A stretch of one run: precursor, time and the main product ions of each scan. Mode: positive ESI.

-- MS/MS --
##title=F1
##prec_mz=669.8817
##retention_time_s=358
#	mass/charge	intensity
1	132.1008	37
2	159.0901	79
3	340.1461	30
4	540.0076	107
5	622.0297	999
6	623.0289	236

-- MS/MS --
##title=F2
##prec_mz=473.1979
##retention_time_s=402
#	mass/charge	intensity
1	81.0711	55
2	93.0724	53
3	95.0866	114
4	109.1020	144
5	123.1199	54
6	147.1200	50
7	195.0020	116
8	337.2731	999
9	337.3233	50

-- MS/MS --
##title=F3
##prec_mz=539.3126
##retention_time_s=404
#	mass/charge	intensity
1	83.0861	43
2	86.0956	133
3	95.0855	32
4	104.1077	98
5	121.1011	27
6	133.1025	27
7	146.9820	960
8	164.9901	30
9	181.0235	27
10	184.0719	52
11	212.0507	41
12	240.0990	117
13	337.2749	999
14	338.2769	168
15	359.2580	86
16	364.0237	36
17	371.1775	77
18	473.1995	64
19	483.1530	26
20	483.2485	891
21	484.2534	147
22	499.2155	42
23	502.2690	25
24	539.3125	64

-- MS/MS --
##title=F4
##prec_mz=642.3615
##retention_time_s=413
#	mass/charge	intensity
1	220.0361	108
2	268.0546	35
3	304.0824	55
4	339.2908	999
5	340.2939	365
6	341.2955	48
7	473.2000	109
8	474.1971	53
9	524.2681	38
10	558.3153	70

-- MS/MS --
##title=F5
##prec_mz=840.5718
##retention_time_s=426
#	mass/charge	intensity
1	146.9804	135
2	313.2712	36
3	339.2913	112
4	340.2899	38
5	353.2780	20
6	361.2732	29
7	485.2659	542
8	486.2681	114
9	544.3372	999
10	545.3403	340
11	546.3432	57

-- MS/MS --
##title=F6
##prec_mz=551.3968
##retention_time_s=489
#	mass/charge	intensity
1	95.0857	42
2	109.1021	30
3	112.0290	24
4	123.1165	39
5	131.0014	109
6	149.0121	160
7	167.0237	118
8	197.1201	290
9	206.1249	271
10	223.0487	23
11	243.1431	144
12	263.2380	80
13	319.1960	135
14	320.2005	33
15	337.2055	598
16	337.2753	56
17	338.2098	131
18	339.2119	24
19	355.2151	112
20	374.2581	999
21	374.7601	502
22	375.2615	117
23	375.7602	24
24	376.2560	25
25	393.2316	66

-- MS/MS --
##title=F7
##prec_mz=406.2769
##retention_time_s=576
#	mass/charge	intensity
1	126.0369	999
2	127.0373	136
3	128.0335	67
4	131.0018	82
5	141.0196	42
6	143.0015	59
7	144.0508	48
8	145.0166	75
9	157.0151	44
10	167.0345	75
11	170.9975	50
12	171.0298	45
13	174.9895	113
14	181.0526	47
15	185.0119	131
16	189.0057	276
17	190.9986	56
18	195.0684	40
19	198.9955	39
20	203.0219	97
21	209.0800	82
22	213.0153	41
23	213.0418	104
24	223.0982	41
25	363.1888	77
26	365.1934	57
27	406.2787	397

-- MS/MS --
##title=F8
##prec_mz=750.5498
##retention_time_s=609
#	mass/charge	intensity
1	184.0746	8
2	276.2647	5
3	750.5499	999

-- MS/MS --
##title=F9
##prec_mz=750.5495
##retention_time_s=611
#	mass/charge	intensity
1	496.3228	7
2	750.5494	999

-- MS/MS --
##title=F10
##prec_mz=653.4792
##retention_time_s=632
#	mass/charge	intensity
1	317.2090	204
2	318.2071	29
3	337.2729	28
4	373.2360	86
5	374.2421	36
6	653.4769	999

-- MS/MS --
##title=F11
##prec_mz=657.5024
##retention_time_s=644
#	mass/charge	intensity
1	319.2317	47
2	321.2391	45
3	337.2748	22
4	375.2533	70
5	655.4865	183
6	657.5066	999

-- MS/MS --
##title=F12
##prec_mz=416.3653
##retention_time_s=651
#	mass/charge	intensity
1	123.0800	42
2	150.0666	223
3	151.0753	999
4	152.0805	152
5	163.0746	28
6	164.0834	25
7	177.0914	61
8	191.1069	205
9	192.1101	22
10	205.1225	29
11	416.3655	280

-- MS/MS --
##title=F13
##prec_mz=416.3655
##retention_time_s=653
#	mass/charge	intensity
1	122.0723	21
2	123.0810	35
3	150.0673	175
4	151.0754	999
5	152.0806	148
6	153.0848	21
7	164.0823	21
8	177.0907	53
9	191.1065	162
10	192.1101	21
11	205.1231	25
12	416.3665	210

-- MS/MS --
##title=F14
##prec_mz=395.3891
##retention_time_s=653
#	mass/charge	intensity
1	93.0682	382
2	121.1018	407
3	135.1156	785
4	144.1380	933
5	149.1315	999
6	163.1501	321
7	284.2924	358
8	349.3501	403

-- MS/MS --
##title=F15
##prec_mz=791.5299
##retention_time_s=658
#	mass/charge	intensity
1	184.0731	32
2	190.9025	30
3	337.2680	19
4	509.2652	16
5	511.2859	49
6	512.2842	18
7	535.2867	74
8	615.4966	31
9	655.4834	22
10	791.5287	999

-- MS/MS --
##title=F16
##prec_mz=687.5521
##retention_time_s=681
#	mass/charge	intensity
1	190.9005	50
2	351.2812	94
3	407.3119	29
4	684.4380	29
5	684.5224	54
6	685.4327	42
7	685.5363	79
8	687.5529	999

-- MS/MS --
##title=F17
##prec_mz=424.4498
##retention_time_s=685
#	mass/charge	intensity
1	200.2015	106
2	228.2342	27
3	256.2667	37
4	424.4504	999

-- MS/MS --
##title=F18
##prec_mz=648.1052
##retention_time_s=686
#	mass/charge	intensity
1	467.3086	46
2	645.5024	40
3	648.1032	999

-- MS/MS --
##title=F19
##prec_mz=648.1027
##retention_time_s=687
#	mass/charge	intensity
1	409.2761	41
2	645.5077	66
3	648.1010	999

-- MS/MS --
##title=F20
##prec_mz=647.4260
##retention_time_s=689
#	mass/charge	intensity
1	647.4255	918
2	647.7581	999

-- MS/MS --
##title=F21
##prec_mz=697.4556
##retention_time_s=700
#	mass/charge	intensity
1	80.9485	250
2	82.9460	73
3	109.1005	51
4	337.2738	66
5	562.5102	83
6	639.3861	51
7	639.4991	999
8	640.4986	333
9	641.5022	60

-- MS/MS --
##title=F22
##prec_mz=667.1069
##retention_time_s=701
#	mass/charge	intensity
1	409.7654	59
2	651.4312	116
3	652.1169	67
4	667.1050	999

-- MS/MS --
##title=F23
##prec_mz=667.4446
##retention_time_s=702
#	mass/charge	intensity
1	651.7709	62
2	667.4529	999

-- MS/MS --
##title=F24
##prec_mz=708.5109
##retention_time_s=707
#	mass/charge	intensity
1	495.2661	744
2	496.2701	170
3	551.3298	935
4	552.3357	380
5	607.3920	914
6	608.3945	482
7	609.4144	54
8	639.4994	167
9	663.3707	77
10	663.4558	999
11	664.4623	502
12	665.4601	103
13	705.4562	57
14	705.7929	73
15	706.1440	51
16	706.4932	47

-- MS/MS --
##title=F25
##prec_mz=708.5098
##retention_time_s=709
#	mass/charge	intensity
1	439.2044	106
2	440.2181	25
3	495.2661	557
4	496.2687	205
5	497.2772	59
6	551.3284	764
7	552.3325	238
8	553.3383	86
9	554.3395	27
10	607.3904	999
11	608.3950	350
12	609.3932	64
13	639.4929	26
14	663.4554	783
15	664.4567	426
16	665.4593	92
17	705.5541	25
18	708.5094	25

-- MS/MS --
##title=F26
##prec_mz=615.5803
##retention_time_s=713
#	mass/charge	intensity
1	612.5255	44
2	615.5796	999

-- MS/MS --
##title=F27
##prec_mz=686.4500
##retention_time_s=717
#	mass/charge	intensity
1	394.2484	78
2	510.3223	45
3	559.5114	41
4	615.4366	80
5	615.4957	693
6	616.4962	325
7	617.5064	89
8	670.7801	60
9	671.4455	40
10	683.4416	58
11	686.4475	999

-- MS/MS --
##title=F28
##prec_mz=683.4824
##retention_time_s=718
#	mass/charge	intensity
1	90.9768	30
2	615.4957	999
3	616.4274	22
4	616.4987	406
5	617.5009	68

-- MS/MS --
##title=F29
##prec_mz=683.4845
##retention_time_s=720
#	mass/charge	intensity
1	90.9750	30
2	615.4968	999
3	616.4998	443
4	617.4998	79

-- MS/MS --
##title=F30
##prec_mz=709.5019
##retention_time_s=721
#	mass/charge	intensity
1	90.9771	53
2	573.4858	38
3	641.5123	999
4	642.5154	567
5	643.5192	120
6	663.4485	49

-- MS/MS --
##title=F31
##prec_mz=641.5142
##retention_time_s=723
#	mass/charge	intensity
1	641.3315	36
2	641.5102	999

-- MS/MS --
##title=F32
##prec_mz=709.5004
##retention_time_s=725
#	mass/charge	intensity
1	90.9760	33
2	641.5090	999
3	642.5139	457
4	643.5141	74
5	663.4593	33
6	705.7996	56
7	706.1379	102
8	706.4673	47

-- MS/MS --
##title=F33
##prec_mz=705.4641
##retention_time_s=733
#	mass/charge	intensity
1	337.2728	30
2	452.2927	33
3	641.5126	999
4	642.5169	238
5	705.4662	362

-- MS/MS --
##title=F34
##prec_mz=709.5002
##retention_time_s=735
#	mass/charge	intensity
1	337.2791	52
2	339.2907	29
3	377.2994	98
4	378.3101	26
5	641.4208	25
6	641.5118	999
7	642.5158	474
8	643.5223	63
9	705.4613	25
10	705.8000	120
11	706.1415	181
12	706.4767	161
13	706.8041	79
14	707.1305	57
15	707.4921	47

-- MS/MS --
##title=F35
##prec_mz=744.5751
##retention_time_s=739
#	mass/charge	intensity
1	600.5101	93
2	601.5243	27
3	676.5862	999
4	677.5893	533
5	678.5914	106
6	698.5633	63

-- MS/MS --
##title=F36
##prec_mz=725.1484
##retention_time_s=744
#	mass/charge	intensity
1	475.2822	56
2	481.3154	51
3	533.3370	52
4	655.5261	77
5	656.5355	50
6	685.4277	177
7	706.4792	52
8	709.4773	68
9	725.1484	999

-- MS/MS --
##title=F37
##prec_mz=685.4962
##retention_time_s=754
#	mass/charge	intensity
1	617.4451	50
2	617.5128	999
3	618.5123	435
4	619.5206	71

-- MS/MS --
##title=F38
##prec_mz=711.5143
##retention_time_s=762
#	mass/charge	intensity
1	643.5264	999
2	644.5341	335
3	645.5378	78

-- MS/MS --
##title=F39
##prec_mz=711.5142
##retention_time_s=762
#	mass/charge	intensity
1	90.9763	39
2	643.5287	999
3	644.5287	457
4	645.5337	103
5	646.5373	30

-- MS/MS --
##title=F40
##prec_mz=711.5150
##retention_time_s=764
#	mass/charge	intensity
1	90.9763	39
2	573.4880	24
3	643.5277	999
4	644.5325	491
5	645.5292	118

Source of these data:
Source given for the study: food metagenome
Instrument: maXis
Study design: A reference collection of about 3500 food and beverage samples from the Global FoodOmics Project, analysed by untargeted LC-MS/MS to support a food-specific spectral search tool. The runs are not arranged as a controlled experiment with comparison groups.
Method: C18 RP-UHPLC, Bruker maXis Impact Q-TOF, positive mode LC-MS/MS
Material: food and beverage
Extract: ethanol
Project: Global Foodomics dataset 3500
